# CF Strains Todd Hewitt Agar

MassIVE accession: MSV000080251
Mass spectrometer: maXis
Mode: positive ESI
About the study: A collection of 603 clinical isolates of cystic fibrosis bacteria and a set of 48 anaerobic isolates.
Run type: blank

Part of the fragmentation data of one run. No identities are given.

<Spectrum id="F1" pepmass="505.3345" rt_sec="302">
<m_z>505.3343 502.0131 461.2484 420.3897 327.9631 301.0835 296.8900 285.9865 278.0513 273.0258 270.0023 265.1346 131.0029 110.0685</m_z>
<i>100 9 9 12 12 9 10 10 11 10 10 10 10 12</i>
</Spectrum>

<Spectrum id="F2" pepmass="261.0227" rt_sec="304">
<m_z>227.0427 223.0456 191.0561 179.9590 167.0306 166.9784 151.0299 149.0125 132.0060 131.0034 127.1343 113.0626 112.9912 98.9777</m_z>
<i>15 19 15 16 15 16 16 100 21 40 15 15 23 15</i>
</Spectrum>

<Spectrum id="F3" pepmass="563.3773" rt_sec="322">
<m_z>563.3753 535.8310 494.2658 438.4978 377.4136 369.0797 357.0687 332.8553 319.0207 297.1157 284.6866 270.0576 175.0276 167.0287</m_z>
<i>100 12 12 10 10 12 9 9 9 12 9 10 11 14</i>
</Spectrum>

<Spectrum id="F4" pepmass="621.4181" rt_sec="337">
<m_z>621.4177 540.0070 511.8957 446.2500 444.0606 415.2697 412.0110 394.9296 332.2032 328.9646 326.1044 324.0042 299.8911 219.0448</m_z>
<i>100 11 8 8 12 12 14 10 9 8 9 10 10 8</i>
</Spectrum>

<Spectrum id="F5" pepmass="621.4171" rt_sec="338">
<m_z>621.4170 574.0570 571.9584 540.0121 526.4799 494.1639 420.0019 325.9388 296.8346 275.1645 217.0103 149.0063 131.0027 112.9906</m_z>
<i>100 10 10 10 10 9 11 9 13 9 12 11 11 11</i>
</Spectrum>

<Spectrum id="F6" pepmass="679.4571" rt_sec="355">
<m_z>679.4623 579.0314 530.8732 497.4711 403.9802 400.1456 391.0399 334.8569 306.8853 284.0130 267.1061 194.0767 131.0051 115.0391</m_z>
<i>100 10 11 10 13 10 12 11 10 11 11 14 10 13</i>
</Spectrum>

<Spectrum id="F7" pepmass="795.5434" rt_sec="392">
<m_z>795.5392 750.0402 596.6224 521.3748 516.7913 475.9299 423.9262 405.0273 380.2845 235.1775 182.9337 140.9409 117.0892 104.0545</m_z>
<i>100 8 8 9 9 9 9 8 8 7 10 8 9 9</i>
</Spectrum>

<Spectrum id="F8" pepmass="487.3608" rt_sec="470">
<m_z>487.3600 406.7107 376.1760 369.9138 339.2189 339.0285 323.0465 271.1146 264.1939 205.1960 176.0737 164.9699 156.9454 88.9983</m_z>
<i>100 6 8 7 8 8 6 7 8 8 7 6 8 8</i>
</Spectrum>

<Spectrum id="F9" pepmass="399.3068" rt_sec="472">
<m_z>399.3057 397.3238 362.1587 312.3003 301.1109 289.1793 250.9545 215.0561 201.1327 183.8145 160.0310 132.9832 131.0008</m_z>
<i>100 10 10 7 9 12 8 10 10 9 10 15 8</i>
</Spectrum>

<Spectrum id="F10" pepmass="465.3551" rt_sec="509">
<m_z>465.3558 383.1711 367.9317 353.2219 343.7074 259.0138 239.1517 238.1260 227.9574 222.0148 198.9648 195.0252 177.1091 176.0656</m_z>
<i>100 8 5 6 10 6 8 6 9 7 11 6 9 6</i>
</Spectrum>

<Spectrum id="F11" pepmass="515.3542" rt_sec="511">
<m_z>515.3533 488.4140 363.1686 298.8108 257.1419 251.0452 243.2884 243.0962 213.0894 182.9338 151.1470 135.0148 124.9515 82.9441</m_z>
<i>100 11 14 11 14 11 13 12 11 15 11 15 12 11</i>
</Spectrum>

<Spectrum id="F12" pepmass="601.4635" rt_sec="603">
<m_z>601.4660 549.2692 547.9841 456.3350 442.3577 439.3066 397.2920 336.9304 276.9885 226.9680 203.1705 162.0567 146.9078 81.0327</m_z>
<i>100 12 11 11 13 14 13 13 13 13 13 12 11 15</i>
</Spectrum>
